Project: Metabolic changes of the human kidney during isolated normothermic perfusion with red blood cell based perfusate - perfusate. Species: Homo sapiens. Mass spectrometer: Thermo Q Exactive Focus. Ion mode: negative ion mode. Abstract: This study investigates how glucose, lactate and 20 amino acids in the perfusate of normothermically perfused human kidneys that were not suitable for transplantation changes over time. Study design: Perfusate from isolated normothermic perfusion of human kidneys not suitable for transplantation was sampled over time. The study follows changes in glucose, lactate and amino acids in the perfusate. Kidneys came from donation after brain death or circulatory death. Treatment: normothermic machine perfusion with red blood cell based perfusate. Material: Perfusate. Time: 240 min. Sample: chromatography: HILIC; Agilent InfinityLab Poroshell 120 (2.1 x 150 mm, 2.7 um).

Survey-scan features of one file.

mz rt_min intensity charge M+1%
154.947 1.61 3.0e4 - -
119.070 1.62 3.2e4 - -
156.998 1.63 6.9e4 - -
203.820 1.63 3.3e4 - -
201.821 1.63 1.1e5 - -
142.917 1.63 6.9e4 - -
199.823 1.63 6.5e4 - -
113.097 1.64 2.3e5 - -
156.944 1.64 3.5e4 - -
244.897 1.65 7.7e4 - -
217.878 1.65 6.9e4 - -
116.071 1.65 4.5e4 - -
343.025 1.65 4.2e4 - -
169.849 1.65 3.9e4 - -
219.875 1.65 3.0e4 - -
416.156 1.65 2.8e4 - -
145.970 1.65 3.0e4 - -
353.160 1.66 1.6e5 - -
332.083 1.66 1.1e5 - -
160.914 1.66 4.3e4 - -
167.851 1.66 2.8e4 - -
180.813 1.67 1.1e5 - -
428.102 1.67 8.2e4 - -
268.031 1.67 6.5e4 - -
180.999 1.67 4.6e4 - -
300.094 1.67 3.9e4 - -
222.764 1.67 3.3e4 - -
168.999 1.68 6.7e4 - -
188.075 1.68 6.2e4 - -
181.009 1.68 6.2e4 - -
173.118 1.68 6.0e4 - -
235.973 1.68 5.7e4 - -
143.991 1.68 3.7e4 - -
240.064 1.68 2.9e4 - -
129.019 1.69 2.0e5 - -
242.176 1.69 1.7e5 1 15
159.102 1.69 1.4e5 - -
113.022 1.69 1.3e5 - -
145.087 1.69 4.2e4 - -
143.035 1.69 4.1e4 - -
254.961 1.69 3.3e4 - -
262.005 1.69 3.2e4 - -
163.076 1.69 3.2e4 - -
178.815 1.70 2.3e5 - -
223.020 1.70 5.8e4 - -
117.056 1.70 3.8e4 - -
119.001 1.70 3.0e4 - -
156.991 1.70 2.6e5 - -
127.001 1.70 2.2e5 - -
234.975 1.70 2.1e5 - -
176.817 1.70 1.5e5 - -
174.059 1.70 1.3e5 - -
360.115 1.70 9.2e4 1 20
236.971 1.70 8.1e4 - -
224.803 1.70 4.2e4 - -
201.113 1.70 3.9e4 - -
305.160 1.70 3.0e4 - -
103.040 1.71 1.4e5 - -
121.039 1.71 1.0e5 - -
92.034 1.71 8.0e4 - -
105.019 1.71 5.8e4 - -
123.012 1.71 3.2e4 - -
119.070 1.71 3.1e4 - -
164.056 1.72 6.7e4 - -
190.859 1.73 1.1e5 - -
192.856 1.73 7.4e4 - -
254.015 1.73 5.0e4 - -
292.115 1.73 3.2e4 - -
135.047 1.73 5.8e4 - -
344.037 1.73 5.3e4 - -
220.873 1.75 9.3e4 - -
213.784 1.75 4.4e4 - -
262.827 1.75 2.9e4 - -
214.021 1.76 6.2e4 - -
235.808 1.76 5.4e4 - -
115.004 1.77 2.5e5 - -
180.842 1.77 1.2e5 - -
178.844 1.77 1.1e5 - -
119.000 1.77 3.1e4 - -
193.854 1.78 2.1e5 - -
237.804 1.78 3.2e4 - -
160.043 1.78 3.2e4 - -
169.834 1.78 2.0e5 - -
136.863 1.78 1.5e5 - -
209.949 1.78 1.1e5 - -
229.119 1.78 7.8e4 - -
186.077 1.78 7.5e4 - -
143.868 1.78 5.9e4 - -
195.850 1.78 4.2e4 - -
233.811 1.78 4.0e4 - -
243.135 1.78 3.9e4 - -
130.992 1.78 3.2e4 - -
416.156 1.78 3.1e4 - -
167.837 1.79 1.7e5 - -
171.831 1.79 9.0e4 - -
208.934 1.79 3.6e4 - -
148.970 1.80 3.8e4 - -
119.070 1.82 2.8e4 - -
166.835 1.83 1.6e5 - -
153.868 1.83 1.4e5 - -
192.911 1.83 6.7e4 - -
407.032 1.83 5.5e4 - -
208.789 1.83 4.4e4 - -
206.792 1.83 3.0e4 - -
389.137 1.83 3.0e4 - -
210.786 1.83 2.9e4 - -
333.131 1.83 2.9e4 - -
155.865 1.84 8.9e4 - -
208.921 1.85 6.5e4 - -
148.096 1.86 1.0e5 - -
192.077 1.86 4.1e4 - -
138.890 1.87 9.6e4 - -
158.956 1.87 8.6e4 - -
194.093 1.87 4.1e4 - -
191.107 1.87 3.2e4 - -
248.973 1.88 2.7e5 - -
163.896 1.88 1.1e5 - -
165.894 1.88 9.9e4 - -
160.954 1.88 8.6e4 - -
179.902 1.88 3.6e4 - -
151.043 1.88 1.3e5 - -
175.124 1.88 6.9e4 - -
162.982 1.88 5.4e4 - -
319.152 1.88 3.5e4 - -
121.944 1.90 2.0e5 - -
150.002 1.90 3.2e4 - -
162.939 1.90 3.0e4 - -
177.905 1.90 5.6e4 - -
217.854 1.91 9.0e4 - -
133.923 1.91 4.4e4 - -
99.972 1.91 4.1e4 - -
214.859 1.91 3.9e4 - -
144.973 1.91 3.6e4 - -
381.016 1.91 3.0e4 - -
131.944 1.91 1.5e5 - -
100.933 1.91 1.3e5 - -
336.070 1.91 1.2e5 - -
113.926 1.91 7.5e4 - -
128.950 1.91 7.4e4 - -
338.067 1.91 4.6e4 - -
160.045 1.91 3.9e4 - -
107.923 1.91 3.7e4 - -
154.947 1.91 3.6e4 - -
119.980 1.91 3.6e4 - -
186.973 1.91 3.0e4 - -
212.002 1.92 7.0e4 - -
232.979 1.92 3.9e4 - -
404.058 1.92 3.3e4 - -
395.987 1.92 2.8e4 - -
166.022 1.93 1.2e5 - -
118.969 1.93 8.9e4 - -
176.983 1.94 8.9e4 - -
95.980 1.94 3.9e4 - -
116.972 1.95 2.6e5 - -
152.939 1.95 5.8e4 - -
99.926 1.95 5.8e4 - -
221.067 1.95 3.0e4 - -
156.001 1.95 2.5e5 - -
217.034 1.95 5.7e4 - -
201.017 1.95 3.7e4 - -
143.991 1.95 3.0e4 - -
173.957 1.95 2.9e4 - -
196.912 1.95 2.8e4 - -
223.020 1.96 4.3e4 - -
158.049 1.96 1.8e5 - -
239.129 1.96 5.9e4 - -
192.033 1.96 3.4e4 - -
186.044 1.96 3.1e4 - -
180.033 1.97 5.3e4 - -
353.200 1.97 3.9e4 - -
122.976 1.97 3.1e4 - -
160.046 1.98 6.2e4 - -
207.012 1.98 5.3e4 - -
202.997 1.98 2.8e4 - -
222.080 1.98 1.9e5 1 15
297.152 1.98 1.7e5 1 17
205.159 1.98 1.5e5 1 18
213.964 1.98 1.5e5 - -
367.357 1.98 1.4e5 1 26
201.906 1.98 8.4e4 - -
309.280 1.98 8.3e4 - -
199.064 1.98 6.1e4 - -
363.251 1.98 5.5e4 - -
340.203 1.98 5.3e4 - -
185.049 1.98 5.2e4 - -
381.373 1.98 5.1e4 - -
131.957 1.98 4.9e4 - -
353.342 1.98 4.8e4 - -
209.933 1.98 3.5e4 - -
428.103 1.98 3.4e4 - -
303.233 1.99 1.7e5 1 18
171.008 1.99 1.3e5 - -
120.035 1.99 1.0e5 - -
171.012 1.99 7.4e4 - -
278.073 1.99 7.4e4 - -
343.266 1.99 7.3e4 - -
143.023 1.99 6.9e4 - -
197.060 1.99 6.8e4 - -
307.264 1.99 6.5e4 - -
249.099 1.99 6.4e4 - -
339.326 1.99 5.7e4 - -
110.976 1.99 5.5e4 - -
250.111 1.99 4.2e4 - -
88.004 1.99 4.2e4 - -
305.248 1.99 4.0e4 - -
201.032 1.99 3.4e4 - -
422.117 1.99 3.4e4 - -
377.236 1.99 2.6e5 1 24
365.267 1.99 1.4e5 - -
236.096 1.99 1.2e5 - -
315.209 1.99 8.0e4 - -
375.220 1.99 5.4e4 - -
92.025 1.99 4.7e4 - -
341.269 1.99 4.6e4 - -
136.991 1.99 4.2e4 - -
133.992 1.99 4.0e4 - -
295.264 1.99 3.6e4 - -
287.081 1.99 3.5e4 - -
126.987 1.99 3.5e4 - -
295.107 1.99 3.4e4 - -
252.127 1.99 3.0e4 - -
224.062 2.00 2.7e5 2 26
265.148 2.00 2.6e5 1 15
345.281 2.00 2.5e5 1 21
311.295 2.00 2.1e5 1 24
267.233 2.00 2.1e5 1 19
343.285 2.00 1.4e5 - -
315.041 2.00 1.2e5 - -
280.070 2.00 1.0e5 - -
365.236 2.00 5.8e4 - -
395.389 2.00 5.5e4 - -
282.067 2.00 5.5e4 - -
258.991 2.00 5.2e4 - -
327.232 2.00 4.8e4 - -
270.088 2.00 4.4e4 - -
343.219 2.00 4.4e4 - -
76.970 2.00 4.1e4 - -
137.024 2.00 4.1e4 - -
229.020 2.00 3.4e4 - -
332.173 2.00 3.3e4 - -
187.028 2.00 2.9e4 - -
160.061 2.00 2.8e4 - -
266.803 2.00 2.8e4 - -
339.199 2.00 2.5e5 - -
124.984 2.00 2.4e5 - -
337.235 2.00 2.2e5 1 21
313.191 2.00 2.0e5 1 16
272.063 2.00 1.4e5 - -
280.991 2.00 1.4e5 - -
341.222 2.00 1.3e5 - -
404.014 2.00 1.2e5 - -
539.504 2.00 1.1e5 - -
326.187 2.00 9.4e4 - -
192.990 2.00 8.9e4 - -
140.986 2.00 8.8e4 - -
179.057 2.00 8.6e4 - -
312.172 2.00 8.2e4 - -
542.318 2.00 8.2e4 - -
344.285 2.00 8.2e4 - -
309.174 2.00 7.6e4 - -
329.269 2.00 6.9e4 - -
349.205 2.00 6.7e4 - -
152.002 2.00 6.2e4 - -
297.279 2.00 6.0e4 - -
277.217 2.00 5.9e4 - -
570.350 2.00 5.7e4 - -
231.921 2.00 4.3e4 - -
218.991 2.00 4.1e4 - -
378.312 2.00 3.8e4 - -
173.989 2.00 3.8e4 - -
270.798 2.00 3.3e4 - -
258.921 2.00 3.1e4 - -
302.065 2.00 3.1e4 - -
225.007 2.01 2.2e5 - -
349.352 2.01 1.4e5 - -
313.386 2.01 1.2e5 - -
239.201 2.01 1.1e5 - -
510.611 2.01 1.1e5 - -
511.473 2.01 1.1e5 - -
336.374 2.01 9.5e4 - -
326.048 2.01 9.4e4 - -
301.238 2.01 8.7e4 - -
277.060 2.01 7.5e4 - -
337.204 2.01 6.8e4 - -
323.189 2.01 6.2e4 - -
176.884 2.01 5.6e4 - -
225.069 2.01 5.5e4 - -
279.993 2.01 5.4e4 - -
289.193 2.01 5.4e4 - -
194.049 2.01 4.4e4 - -
194.987 2.01 3.3e4 - -
166.914 2.01 3.3e4 - -
377.450 2.01 3.3e4 - -
285.134 2.01 3.1e4 - -
484.124 2.01 3.0e4 - -
213.186 2.02 1.5e5 - -
225.186 2.02 1.2e5 - -
327.253 2.02 1.2e5 - -
215.033 2.02 8.8e4 - -
338.961 2.02 8.3e4 - -
187.097 2.02 8.2e4 - -
312.330 2.02 7.6e4 - -
214.047 2.02 7.0e4 - -
223.097 2.02 5.6e4 - -
251.352 2.02 5.1e4 - -
173.005 2.02 4.7e4 - -
169.063 2.02 4.6e4 - -
302.984 2.02 4.6e4 - -
340.958 2.02 4.4e4 - -
162.913 2.02 4.1e4 - -
287.222 2.02 3.8e4 - -
306.013 2.02 2.8e4 - -
282.934 2.02 2.8e4 - -
174.887 2.02 1.6e5 - -
229.057 2.02 1.2e5 - -
289.341 2.02 6.2e4 - -
300.376 2.02 5.2e4 - -
201.983 2.02 5.1e4 - -
238.343 2.02 4.4e4 - -
173.081 2.02 4.0e4 - -
609.139 2.02 3.6e4 - -
313.238 2.02 3.4e4 - -
150.886 2.03 2.0e5 - -
197.038 2.03 1.2e5 - -
248.080 2.03 7.8e4 - -
210.842 2.03 6.1e4 - -
117.983 2.03 5.7e4 - -
384.007 2.03 4.9e4 - -
202.960 2.03 3.6e4 - -
486.121 2.03 3.1e4 - -
118.001 2.03 2.3e5 - -
152.883 2.03 2.2e5 - -
96.922 2.03 1.6e5 - -
108.902 2.03 1.2e5 - -
199.035 2.03 1.2e5 - -
256.994 2.03 1.1e5 - -
185.154 2.03 1.1e5 - -
254.997 2.03 8.9e4 - -
163.040 2.03 8.4e4 - -
145.050 2.03 8.3e4 - -
154.881 2.03 6.9e4 - -
99.962 2.03 5.9e4 - -
110.899 2.03 5.8e4 - -
233.918 2.03 5.5e4 - -
157.976 2.03 4.7e4 - -
208.845 2.03 4.5e4 - -
252.039 2.03 3.8e4 - -
212.839 2.03 3.5e4 - -
299.222 2.03 3.3e4 - -
243.009 2.03 3.1e4 - -
250.042 2.03 2.9e4 - -
97.965 2.04 1.6e5 - -
138.875 2.04 1.1e5 - -
297.243 2.04 1.1e5 - -
241.012 2.04 9.2e4 - -
437.972 2.04 6.2e4 - -
228.962 2.04 5.4e4 - -
439.969 2.04 5.3e4 - -
268.801 2.04 4.3e4 - -
183.139 2.04 4.2e4 - -
226.965 2.04 3.5e4 - -
135.045 2.04 2.9e4 - -
169.123 2.05 5.6e4 - -
230.960 2.05 3.0e4 - -
217.144 2.05 6.3e4 - -
269.212 2.05 5.5e4 - -
368.002 2.05 3.1e4 - -
178.815 2.05 3.0e4 - -
144.111 2.06 2.6e5 - -
329.152 2.06 1.3e5 1 18
167.837 2.06 6.1e4 - -
135.092 2.06 6.1e4 - -
356.171 2.06 4.3e4 - -
299.259 2.06 3.9e4 - -
149.108 2.06 2.5e5 - -
169.834 2.06 7.2e4 - -
155.108 2.06 4.2e4 - -
271.228 2.06 3.6e4 - -
193.108 2.07 1.4e5 - -
185.045 2.07 5.2e4 - -
137.072 2.07 3.8e4 - -
235.120 2.08 4.1e4 - -
136.877 2.08 1.0e5 - -
196.903 2.08 9.1e4 - -
140.872 2.08 5.7e4 - -
213.149 2.08 2.8e4 - -
575.467 2.09 2.8e4 - -
182.825 2.10 3.2e4 - -
279.960 2.10 4.7e4 - -
192.911 2.11 1.2e5 - -
196.910 2.11 3.1e4 - -
123.902 2.11 1.0e5 - -
141.092 2.11 5.8e4 - -
200.806 2.11 3.3e4 - -
595.493 2.12 7.1e4 1 53
244.137 2.12 6.2e4 - -
125.900 2.12 3.9e4 - -
171.831 2.13 4.2e4 - -
127.001 2.13 3.9e4 - -
593.478 2.15 4.9e4 - -
